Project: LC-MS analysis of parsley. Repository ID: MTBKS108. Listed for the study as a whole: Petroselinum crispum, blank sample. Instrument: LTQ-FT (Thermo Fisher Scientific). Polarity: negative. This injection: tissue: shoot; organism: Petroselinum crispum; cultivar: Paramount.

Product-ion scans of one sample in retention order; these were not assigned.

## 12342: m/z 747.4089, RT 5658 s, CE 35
(255.3162, 75%)
(279.2767, 47%)
(281.3517, 100%)
(301.0530, 16%)
(416.4688, 12%)
(417.4688, 29%)
(465.2947, 34%)
(509.2418, 77%)
(537.2379, 17%)
(543.5871, 12%)
(575.0535, 15%)
(578.7415, 12%)
(605.2388, 13%)
(621.0854, 12%)
(631.4562, 19%)
(639.8579, 17%)
(675.9937, 15%)
(679.1574, 28%)
(682.7755, 11%)
(693.3228, 22%)
(700.6636, 35%)
(701.7969, 23%)
(710.3146, 16%)
(719.8550, 29%)
(728.0585, 16%)
(728.9901, 25%)
(729.7197, 36%)
(730.8395, 10%)

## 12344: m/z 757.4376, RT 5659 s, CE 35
(344.3387, 3%)
(367.2882, 4%)
(377.1043, 3%)
(383.2623, 2%)
(410.1427, 2%)
(432.3021, 2%)
(433.3428, 3%)
(477.5007, 2%)
(520.4840, 5%)
(525.7587, 3%)
(539.5364, 3%)
(547.4893, 2%)
(627.1783, 2%)
(653.7838, 4%)
(673.3644, 3%)
(679.1579, 100%)
(693.1498, 4%)
(709.9752, 2%)
(711.0263, 14%)
(711.9319, 3%)
(713.1078, 4%)
(719.4240, 2%)
(721.6199, 2%)
(724.1309, 3%)
(738.4040, 2%)
(739.5529, 9%)

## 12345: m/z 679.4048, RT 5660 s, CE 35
(211.1180, 100%)
(249.2882, 54%)
(252.9869, 5%)
(271.1611, 3%)
(419.3552, 2%)
(429.2209, 63%)
(443.1318, 4%)
(447.2308, 52%)
(451.2338, 4%)
(481.3083, 2%)
(484.9582, 15%)
(557.0829, 6%)
(591.1588, 2%)
(593.0511, 6%)
(597.1451, 3%)
(605.2537, 5%)
(615.2639, 9%)
(616.6255, 4%)
(617.8467, 3%)
(619.4937, 11%)
(621.5491, 9%)
(632.8579, 5%)
(633.5710, 3%)
(635.3193, 31%)
(651.3580, 3%)
(661.2733, 20%)
(664.6430, 2%)

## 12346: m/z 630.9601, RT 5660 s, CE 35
(219.0866, 12%)
(279.1955, 60%)
(280.8145, 39%)
(297.2230, 18%)
(319.2067, 11%)
(331.1545, 40%)
(359.1865, 10%)
(369.2347, 10%)
(413.2812, 11%)
(427.2574, 11%)
(431.0546, 14%)
(450.0051, 16%)
(477.4044, 11%)
(481.0145, 13%)
(514.2615, 17%)
(515.3184, 15%)
(545.0846, 31%)
(563.2903, 51%)
(569.5483, 10%)
(571.0113, 14%)
(573.0321, 27%)
(583.9277, 25%)
(585.2723, 29%)
(587.5190, 14%)
(589.9135, 12%)
(611.0548, 16%)
(612.3850, 78%)
(613.1611, 100%)

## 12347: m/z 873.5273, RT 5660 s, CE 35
(283.2387, 2%)
(403.4193, 4%)
(461.0533, 3%)
(489.2103, 6%)
(505.5181, 2%)
(523.3566, 3%)
(661.3732, 5%)
(673.2798, 4%)
(677.3437, 2%)
(748.9114, 9%)
(760.7863, 3%)
(767.5829, 4%)
(769.0634, 4%)
(784.7590, 3%)
(785.5272, 2%)
(801.5195, 3%)
(802.3144, 4%)
(811.1542, 5%)
(813.4724, 100%)
(827.5533, 83%)
(828.9803, 11%)
(835.2380, 5%)
(837.4774, 4%)
(852.9100, 2%)
(854.0612, 6%)
(855.8488, 9%)

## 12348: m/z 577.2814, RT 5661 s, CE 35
(163.9980, 18%)
(179.0126, 41%)
(227.0750, 9%)
(255.1890, 9%)
(295.3107, 12%)
(354.3040, 10%)
(359.0408, 6%)
(379.2127, 21%)
(397.2380, 40%)
(443.3727, 8%)
(446.9821, 6%)
(457.5161, 6%)
(461.7229, 6%)
(479.4808, 5%)
(481.4390, 6%)
(493.3565, 7%)
(497.3731, 8%)
(501.3784, 7%)
(513.1420, 9%)
(517.3535, 16%)
(519.5125, 11%)
(531.0837, 14%)
(532.7563, 15%)
(533.4056, 45%)
(541.1047, 10%)
(549.4392, 7%)
(554.7017, 8%)
(559.2584, 100%)

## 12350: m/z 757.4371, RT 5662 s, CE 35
(211.2597, 3%)
(382.0989, 3%)
(388.4694, 3%)
(426.5037, 2%)
(471.5272, 2%)
(558.3935, 3%)
(563.6005, 2%)
(570.3788, 2%)
(606.2565, 4%)
(674.4146, 4%)
(678.6518, 3%)
(679.6995, 8%)
(680.3687, 36%)
(698.5153, 2%)
(711.2557, 4%)
(712.5294, 100%)
(714.0013, 5%)
(714.6986, 2%)
(724.0284, 4%)
(728.9830, 3%)
(729.9603, 4%)
(740.4752, 8%)
(741.6625, 6%)

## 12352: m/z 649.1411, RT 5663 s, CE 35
(241.2383, 4%)
(315.3379, 4%)
(457.3839, 3%)
(462.0729, 5%)
(468.1704, 5%)
(515.3437, 5%)
(555.6296, 3%)
(563.3806, 7%)
(566.2258, 6%)
(569.4987, 5%)
(573.2842, 7%)
(575.6659, 3%)
(585.8697, 4%)
(587.6655, 20%)
(590.2839, 4%)
(591.5544, 8%)
(603.8810, 10%)
(606.0465, 100%)
(606.8325, 10%)
(607.5601, 6%)
(613.8463, 15%)
(614.5845, 7%)
(631.1155, 25%)
(631.7390, 30%)
(632.5192, 19%)
(633.6772, 11%)
(634.6600, 4%)
(635.6359, 13%)

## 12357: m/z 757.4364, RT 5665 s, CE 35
(412.1355, 2%)
(426.3066, 6%)
(428.4748, 3%)
(447.1105, 3%)
(470.3265, 6%)
(479.2413, 4%)
(494.5753, 4%)
(568.6260, 3%)
(627.4905, 5%)
(630.4877, 3%)
(645.9225, 5%)
(649.8711, 2%)
(671.7668, 7%)
(680.1157, 32%)
(683.9629, 6%)
(697.5461, 3%)
(698.8591, 2%)
(704.3821, 3%)
(712.0596, 44%)
(712.6635, 100%)
(714.4241, 13%)
(722.4142, 2%)
(735.5508, 3%)
(736.6530, 3%)
(740.4990, 6%)
(754.4557, 2%)

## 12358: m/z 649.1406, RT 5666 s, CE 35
(209.2057, 5%)
(251.1688, 4%)
(297.1070, 4%)
(360.3830, 5%)
(380.8614, 4%)
(401.3629, 9%)
(403.1548, 5%)
(417.1505, 5%)
(469.3046, 5%)
(480.2437, 4%)
(517.1766, 6%)
(519.7263, 16%)
(529.2834, 5%)
(538.3821, 7%)
(562.0351, 5%)
(573.3975, 24%)
(575.6319, 6%)
(580.1624, 5%)
(587.2546, 4%)
(588.2581, 12%)
(591.6888, 7%)
(603.5109, 8%)
(604.5888, 7%)
(606.1268, 100%)
(606.9878, 8%)
(631.2993, 61%)
(632.1255, 18%)
(641.0604, 11%)

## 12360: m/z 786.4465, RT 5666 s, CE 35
(269.1309, 9%)
(391.4207, 9%)
(441.2606, 9%)
(456.2426, 100%)
(457.2846, 81%)
(477.4184, 9%)
(486.4473, 10%)
(501.7289, 8%)
(534.4920, 16%)
(535.5341, 18%)
(539.4901, 6%)
(541.0311, 12%)
(551.3007, 15%)
(559.3631, 10%)
(587.2672, 7%)
(627.6151, 7%)
(696.5662, 11%)
(699.1638, 22%)
(703.6836, 17%)
(709.4106, 32%)
(724.3278, 11%)
(741.1977, 10%)
(743.8389, 8%)
(749.5347, 13%)
(751.5135, 36%)
(753.4839, 7%)
(766.6855, 7%)
(769.6122, 20%)

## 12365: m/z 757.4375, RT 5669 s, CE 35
(409.3329, 2%)
(680.2186, 5%)
(711.8793, 8%)
(712.5098, 100%)
(714.0258, 7%)
(714.9450, 5%)
(739.8266, 2%)

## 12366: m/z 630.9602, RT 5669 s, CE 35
(219.2627, 15%)
(281.0431, 52%)
(330.9708, 27%)
(335.3030, 10%)
(381.0562, 49%)
(431.1910, 28%)
(475.2943, 23%)
(477.4697, 26%)
(485.5864, 11%)
(512.1393, 16%)
(529.2365, 16%)
(558.2926, 12%)
(563.0541, 18%)
(570.5473, 18%)
(573.3561, 15%)
(584.2543, 27%)
(585.0596, 51%)
(586.2305, 25%)
(587.0161, 55%)
(587.9512, 64%)
(593.4527, 17%)
(595.3701, 16%)
(601.8002, 14%)
(608.1933, 11%)
(611.0873, 22%)
(612.2760, 100%)
(613.0413, 59%)
(622.0878, 15%)

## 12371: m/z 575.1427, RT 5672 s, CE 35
(457.2934, 5%)
(475.2914, 2%)
(487.0263, 3%)
(490.9973, 2%)
(501.1610, 15%)
(519.0200, 7%)
(529.8065, 3%)
(531.0483, 100%)
(556.3120, 4%)
(557.4213, 4%)

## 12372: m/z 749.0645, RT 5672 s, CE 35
(255.1983, 7%)
(256.1102, 6%)
(281.7689, 6%)
(419.1885, 10%)
(421.0302, 5%)
(459.2728, 4%)
(495.3079, 88%)
(496.2908, 15%)
(505.5103, 4%)
(519.3939, 5%)
(548.0922, 4%)
(560.4255, 4%)
(617.0540, 5%)
(626.5161, 4%)
(680.4855, 4%)
(682.6658, 7%)
(687.9237, 4%)
(701.9500, 19%)
(703.1913, 51%)
(704.7752, 13%)
(710.6032, 4%)
(712.4752, 48%)
(713.3909, 15%)
(725.3010, 10%)
(730.7176, 13%)
(731.5637, 21%)
(733.4897, 100%)
(734.5007, 41%)

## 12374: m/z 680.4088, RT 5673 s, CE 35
(211.1553, 100%)
(212.0669, 24%)
(249.1822, 61%)
(250.1201, 24%)
(253.1151, 7%)
(281.0911, 8%)
(331.1512, 5%)
(415.3329, 12%)
(416.4629, 13%)
(429.2736, 45%)
(430.2831, 24%)
(443.3992, 5%)
(444.2014, 8%)
(447.2671, 50%)
(448.1720, 30%)
(486.1398, 8%)
(604.0817, 5%)
(605.7980, 4%)
(614.2197, 8%)
(615.4160, 4%)
(634.1669, 6%)
(635.6005, 4%)
(636.4969, 6%)
(645.6894, 5%)
(651.0164, 5%)
(659.6536, 5%)
(661.5435, 10%)
(662.5881, 11%)

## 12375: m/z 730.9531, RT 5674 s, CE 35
(218.9696, 30%)
(269.1478, 34%)
(281.0517, 96%)
(319.1487, 23%)
(330.9878, 65%)
(369.0487, 32%)
(381.1609, 35%)
(415.4610, 27%)
(431.0469, 100%)
(445.1370, 38%)
(479.3679, 77%)
(481.1904, 40%)
(499.0229, 29%)
(531.0004, 92%)
(536.4512, 51%)
(547.2838, 31%)
(598.9727, 23%)
(613.4796, 33%)
(659.0585, 33%)
(668.2062, 22%)
(684.2399, 69%)
(685.0464, 35%)
(685.7087, 26%)
(686.6915, 25%)
(695.5589, 90%)
(713.7484, 47%)
(715.5328, 38%)
(722.0123, 22%)

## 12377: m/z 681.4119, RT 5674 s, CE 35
(211.2351, 100%)
(212.2530, 47%)
(213.1136, 29%)
(250.2906, 62%)
(275.1778, 15%)
(280.9180, 25%)
(331.2091, 46%)
(427.3560, 16%)
(429.4227, 44%)
(430.3268, 56%)
(431.4283, 41%)
(444.9760, 27%)
(448.3115, 33%)
(449.3285, 19%)
(480.9901, 28%)
(486.9961, 16%)
(509.8804, 15%)
(519.2799, 33%)
(537.5157, 26%)
(577.0773, 22%)
(597.0753, 14%)
(605.3266, 34%)
(607.1487, 15%)
(620.9471, 15%)
(637.4052, 31%)
(645.4789, 18%)
(663.2084, 32%)
(664.1279, 18%)

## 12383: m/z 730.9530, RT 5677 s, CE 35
(281.0031, 40%)
(331.0761, 31%)
(381.0323, 56%)
(388.4572, 11%)
(401.1897, 11%)
(448.0717, 15%)
(469.3140, 16%)
(479.0063, 14%)
(480.8808, 24%)
(495.3972, 15%)
(498.4208, 11%)
(531.0972, 33%)
(614.1844, 12%)
(618.1470, 14%)
(627.0885, 20%)
(633.5751, 11%)
(647.1537, 12%)
(668.1376, 11%)
(684.3321, 100%)
(686.2613, 67%)
(687.2217, 55%)
(690.3983, 19%)
(701.2275, 15%)
(708.2072, 33%)
(710.2955, 12%)
(712.3903, 37%)
(713.2161, 39%)
(715.5698, 14%)

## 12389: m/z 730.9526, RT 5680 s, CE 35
(268.9719, 31%)
(281.0630, 100%)
(282.1130, 19%)
(331.0244, 41%)
(349.2734, 40%)
(369.0622, 29%)
(380.9885, 21%)
(430.3054, 14%)
(430.9659, 16%)
(431.8231, 12%)
(531.0434, 14%)
(550.1005, 12%)
(581.1201, 18%)
(587.1341, 15%)
(589.9527, 29%)
(629.4672, 60%)
(630.4868, 16%)
(650.5539, 15%)
(669.4210, 16%)
(671.7002, 30%)
(683.9003, 15%)
(684.7637, 19%)
(686.5197, 36%)
(711.1200, 49%)
(712.6674, 53%)
(713.6031, 27%)
(714.4322, 18%)
(715.4108, 26%)

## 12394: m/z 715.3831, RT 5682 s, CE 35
(210.8562, 6%)
(248.9800, 7%)
(279.1281, 2%)
(326.3201, 2%)
(340.7436, 3%)
(429.4384, 5%)
(447.2897, 15%)
(458.2673, 3%)
(461.3336, 16%)
(467.2342, 2%)
(478.0812, 3%)
(497.1725, 3%)
(509.5428, 3%)
(531.2264, 2%)
(567.5149, 2%)
(581.7948, 3%)
(585.1877, 3%)
(627.6259, 2%)
(657.6161, 2%)
(661.4315, 2%)
(669.3082, 4%)
(670.9660, 3%)
(679.0463, 100%)
(679.7911, 2%)
(683.7554, 3%)
(695.2056, 3%)
(697.3925, 7%)
(699.7051, 55%)

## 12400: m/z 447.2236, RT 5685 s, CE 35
(211.1742, 67%)
(253.1129, 14%)
(279.2424, 100%)
(403.2993, 2%)
(429.3790, 2%)

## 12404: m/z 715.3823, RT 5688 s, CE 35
(211.2276, 8%)
(249.2988, 6%)
(255.2894, 4%)
(429.1380, 4%)
(447.1498, 9%)
(451.0342, 5%)
(461.3685, 8%)
(485.2314, 3%)
(523.4044, 2%)
(551.3502, 3%)
(655.4771, 3%)
(672.9100, 2%)
(679.1078, 100%)
(697.5499, 2%)
(699.6730, 34%)

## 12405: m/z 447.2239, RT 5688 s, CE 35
(183.0031, 3%)
(211.0939, 79%)
(253.1550, 15%)
(279.2992, 100%)
(403.3507, 2%)
(429.3246, 3%)

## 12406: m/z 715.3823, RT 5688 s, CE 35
(249.0148, 2%)
(254.2730, 2%)
(280.3472, 2%)
(281.2857, 3%)
(329.2462, 2%)
(385.1738, 3%)
(392.3571, 3%)
(429.3853, 3%)
(430.1796, 3%)
(461.2466, 36%)
(462.4023, 7%)
(463.3070, 3%)
(569.2873, 2%)
(574.8610, 3%)
(658.2102, 6%)
(670.1169, 5%)
(672.0457, 6%)
(674.7551, 2%)
(679.1850, 8%)
(680.2484, 100%)
(686.2870, 2%)
(699.4509, 84%)
(700.6823, 30%)
(713.3539, 3%)

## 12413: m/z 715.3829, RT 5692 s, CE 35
(249.1024, 6%)
(250.1467, 4%)
(419.6575, 6%)
(430.3254, 4%)
(448.2780, 2%)
(461.3235, 50%)
(462.3677, 11%)
(503.8416, 4%)
(606.4793, 3%)
(608.4656, 2%)
(632.5097, 4%)
(653.4295, 2%)
(655.3064, 2%)
(664.5142, 3%)
(670.6224, 3%)
(677.0401, 2%)
(679.5153, 28%)
(680.3808, 73%)
(697.4413, 13%)
(698.5013, 7%)
(699.6358, 100%)
(700.6787, 40%)

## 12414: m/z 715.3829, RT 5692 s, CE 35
(211.1278, 8%)
(399.2274, 4%)
(415.4620, 3%)
(417.1624, 3%)
(429.2549, 12%)
(461.4966, 11%)
(462.4445, 28%)
(468.5485, 3%)
(481.3236, 4%)
(483.1802, 2%)
(484.9345, 3%)
(571.5266, 12%)
(601.3964, 2%)
(605.3140, 5%)
(627.0685, 4%)
(643.2081, 2%)
(656.7014, 2%)
(670.8637, 5%)
(673.1893, 11%)
(674.3586, 4%)
(677.1266, 3%)
(679.1891, 100%)
(680.2420, 4%)
(681.1308, 23%)
(696.9932, 2%)
(699.3919, 6%)
(700.5905, 40%)
(701.7541, 9%)

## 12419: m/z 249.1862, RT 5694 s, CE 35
(151.0481, 5%)
(178.1925, 2%)
(205.2552, 100%)
(228.9637, 3%)
(231.1330, 38%)

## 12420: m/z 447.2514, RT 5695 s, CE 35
(183.1262, 3%)
(211.1583, 100%)
(253.0825, 26%)
(279.3022, 84%)

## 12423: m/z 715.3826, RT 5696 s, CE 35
(211.1174, 14%)
(212.2279, 4%)
(249.0229, 5%)
(289.2920, 3%)
(309.9751, 3%)
(447.4027, 21%)
(461.3463, 10%)
(462.4642, 15%)
(463.3688, 4%)
(464.5267, 3%)
(465.2965, 5%)
(481.2643, 5%)
(560.1714, 3%)
(571.5787, 3%)
(587.4890, 5%)
(613.1707, 3%)
(632.9594, 7%)
(637.4511, 3%)
(670.8182, 15%)
(671.6475, 5%)
(673.1324, 17%)
(679.1038, 100%)
(680.2581, 26%)
(681.1721, 33%)
(689.1655, 5%)
(699.5191, 18%)
(700.6686, 61%)
(701.7620, 16%)

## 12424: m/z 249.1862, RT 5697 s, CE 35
(161.0585, 2%)
(205.2549, 100%)
(229.2025, 3%)
(231.0724, 29%)

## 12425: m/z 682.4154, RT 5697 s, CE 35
(196.9048, 17%)
(211.2012, 85%)
(212.1642, 100%)
(213.1167, 37%)
(249.2441, 79%)
(250.1658, 88%)
(251.2410, 24%)
(277.1588, 23%)
(417.6760, 30%)
(429.2394, 25%)
(431.4501, 69%)
(432.3735, 39%)
(445.1802, 34%)
(447.1017, 21%)
(449.2778, 56%)
(450.1329, 38%)
(538.7802, 31%)
(579.7842, 30%)
(581.8928, 20%)
(610.3230, 22%)
(619.2044, 30%)
(622.0439, 15%)
(623.5295, 37%)
(636.5614, 32%)
(647.6215, 22%)
(662.0015, 36%)
(663.7348, 57%)
(664.7747, 50%)

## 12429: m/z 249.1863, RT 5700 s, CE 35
(191.1246, 5%)
(205.2376, 100%)
(229.1470, 2%)
(231.2168, 35%)

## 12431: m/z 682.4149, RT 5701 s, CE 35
(211.1306, 92%)
(212.1373, 100%)
(213.1112, 47%)
(249.2657, 96%)
(250.1249, 52%)
(302.1379, 12%)
(343.4003, 16%)
(354.4362, 19%)
(417.3031, 26%)
(429.1816, 13%)
(445.3607, 15%)
(448.3334, 49%)
(449.3088, 99%)
(450.3768, 24%)
(454.3700, 12%)
(485.1047, 15%)
(509.5337, 12%)
(515.1557, 15%)
(536.5793, 12%)
(564.5224, 12%)
(566.6744, 11%)
(575.6352, 16%)
(607.5913, 12%)
(622.6167, 20%)
(624.1923, 15%)
(635.8927, 47%)
(663.5296, 50%)
(664.3394, 29%)

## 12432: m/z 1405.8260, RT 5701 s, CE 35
(807.5865, 5%)
(843.8327, 17%)
(924.0916, 2%)
(944.0421, 3%)
(1043.7749, 5%)
(1094.0359, 4%)
(1193.6523, 19%)
(1315.7445, 3%)
(1369.4114, 7%)
(1385.7115, 100%)

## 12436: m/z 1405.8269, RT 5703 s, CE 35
(657.9940, 4%)
(1075.9749, 3%)
(1176.0863, 4%)
(1193.7231, 6%)
(1275.8092, 3%)
(1365.7937, 7%)
(1385.7700, 100%)

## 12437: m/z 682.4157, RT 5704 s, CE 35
(211.2133, 100%)
(213.1079, 52%)
(214.1508, 10%)
(249.2102, 24%)
(254.2359, 8%)
(282.0452, 14%)
(339.3830, 14%)
(429.3452, 12%)
(430.3464, 26%)
(431.3639, 41%)
(432.4011, 43%)
(448.2419, 12%)
(449.2723, 52%)
(450.2858, 19%)
(465.3652, 12%)
(488.1616, 17%)
(496.5422, 7%)
(521.7057, 9%)
(565.3495, 12%)
(592.2943, 9%)
(602.6295, 7%)
(621.7831, 19%)
(636.6036, 8%)
(637.6824, 25%)
(648.7631, 10%)
(654.4122, 8%)
(663.5187, 38%)
(664.3441, 33%)

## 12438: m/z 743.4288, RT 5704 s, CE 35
(255.1611, 15%)
(412.2855, 7%)
(413.2516, 5%)
(483.3311, 3%)
(489.5249, 3%)
(505.3053, 4%)
(507.3199, 100%)

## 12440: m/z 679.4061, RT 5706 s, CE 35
(211.1331, 100%)
(235.2034, 3%)
(249.2100, 87%)
(253.2114, 8%)
(399.4407, 3%)
(415.3857, 35%)
(416.4795, 8%)
(425.4504, 2%)
(429.2740, 63%)
(443.4078, 9%)
(447.1866, 63%)
(461.3667, 3%)
(485.0308, 11%)
(635.3113, 2%)
(661.4426, 6%)

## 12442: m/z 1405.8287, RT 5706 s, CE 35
(601.3709, 2%)
(843.8960, 2%)
(944.0009, 8%)
(1076.0931, 3%)
(1093.8293, 7%)
(1193.9163, 14%)
(1345.3308, 3%)
(1365.3828, 7%)
(1366.1567, 2%)
(1385.7214, 100%)

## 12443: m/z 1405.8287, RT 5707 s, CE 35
(944.0187, 5%)
(944.9231, 3%)
(1175.1487, 6%)
(1276.6169, 8%)
(1365.8289, 4%)
(1366.7185, 5%)
(1385.8811, 77%)
(1386.7913, 100%)

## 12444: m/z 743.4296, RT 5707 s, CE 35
(255.2646, 13%)
(277.2931, 10%)
(279.2597, 18%)
(392.8256, 2%)
(412.2776, 8%)
(413.3732, 4%)
(415.2836, 4%)
(483.2452, 4%)
(487.3943, 2%)
(505.4204, 3%)
(507.3647, 100%)
(699.0563, 3%)

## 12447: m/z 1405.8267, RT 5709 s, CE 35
(844.1455, 15%)
(945.1664, 7%)
(1055.9988, 14%)
(1076.0276, 19%)
(1101.8137, 12%)
(1126.7122, 21%)
(1175.6102, 6%)
(1365.5482, 9%)
(1366.7004, 17%)
(1385.6384, 79%)
(1386.7421, 100%)

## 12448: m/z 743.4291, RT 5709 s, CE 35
(255.3135, 9%)
(277.3212, 11%)
(412.3207, 6%)
(415.3487, 3%)
(483.3885, 4%)
(505.2737, 5%)
(507.3073, 100%)
(699.4776, 4%)
(724.2592, 4%)

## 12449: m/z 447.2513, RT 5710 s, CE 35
(183.1347, 3%)
(211.1293, 100%)
(253.0799, 22%)
(279.2830, 60%)

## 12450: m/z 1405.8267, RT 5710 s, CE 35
(643.1210, 42%)
(1216.1089, 100%)
(1387.6722, 65%)

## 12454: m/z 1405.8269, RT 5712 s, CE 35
(1156.6056, 4%)
(1167.1926, 3%)
(1194.0806, 8%)
(1366.1031, 5%)
(1385.5708, 19%)
(1386.8901, 100%)
(1388.7506, 3%)

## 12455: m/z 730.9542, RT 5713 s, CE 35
(269.0659, 13%)
(280.9381, 100%)
(318.9765, 27%)
(331.1780, 48%)
(381.1088, 67%)
(402.4241, 14%)
(417.9919, 21%)
(419.0766, 48%)
(469.1459, 17%)
(474.3348, 13%)
(481.2675, 46%)
(488.6803, 12%)
(531.1101, 78%)
(558.5197, 15%)
(580.5217, 19%)
(583.6257, 23%)
(626.1338, 12%)
(628.7983, 41%)
(641.2781, 14%)
(645.8705, 20%)
(668.4680, 17%)
(672.2945, 18%)
(684.2646, 46%)
(686.4776, 30%)
(687.7754, 14%)
(691.0706, 31%)
(703.0453, 21%)
(712.5003, 17%)

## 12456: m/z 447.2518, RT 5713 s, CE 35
(183.0720, 3%)
(211.1346, 100%)
(253.1271, 20%)
(279.3408, 59%)

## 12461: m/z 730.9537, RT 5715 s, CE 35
(219.0287, 36%)
(241.1996, 39%)
(269.0544, 36%)
(279.2881, 43%)
(280.9910, 68%)
(303.3679, 23%)
(311.3678, 85%)
(330.9477, 29%)
(368.9039, 17%)
(380.9970, 100%)
(431.0887, 82%)
(479.0128, 24%)
(481.1763, 51%)
(482.2191, 16%)
(499.4146, 16%)
(512.0096, 24%)
(531.1183, 82%)
(546.6920, 37%)
(594.6271, 27%)
(612.9124, 20%)
(643.5746, 21%)
(669.9993, 33%)
(682.4534, 47%)
(684.7560, 20%)
(687.7571, 34%)
(697.1957, 29%)
(712.7106, 22%)
(713.3321, 29%)

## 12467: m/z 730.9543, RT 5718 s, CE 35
(218.9592, 59%)
(231.0461, 15%)
(269.1537, 10%)
(273.3260, 18%)
(281.0616, 87%)
(330.9932, 100%)
(334.9339, 16%)
(340.3048, 10%)
(369.0597, 12%)
(377.6840, 16%)
(381.1867, 57%)
(419.1779, 29%)
(431.0994, 30%)
(478.2401, 18%)
(479.4449, 43%)
(497.0410, 16%)
(516.8309, 15%)
(521.9789, 12%)
(539.9991, 18%)
(581.1371, 25%)
(590.5621, 27%)
(641.7077, 16%)
(661.9507, 25%)
(671.4852, 25%)
(684.2328, 17%)
(687.0669, 14%)
(712.7388, 31%)
(713.4608, 27%)
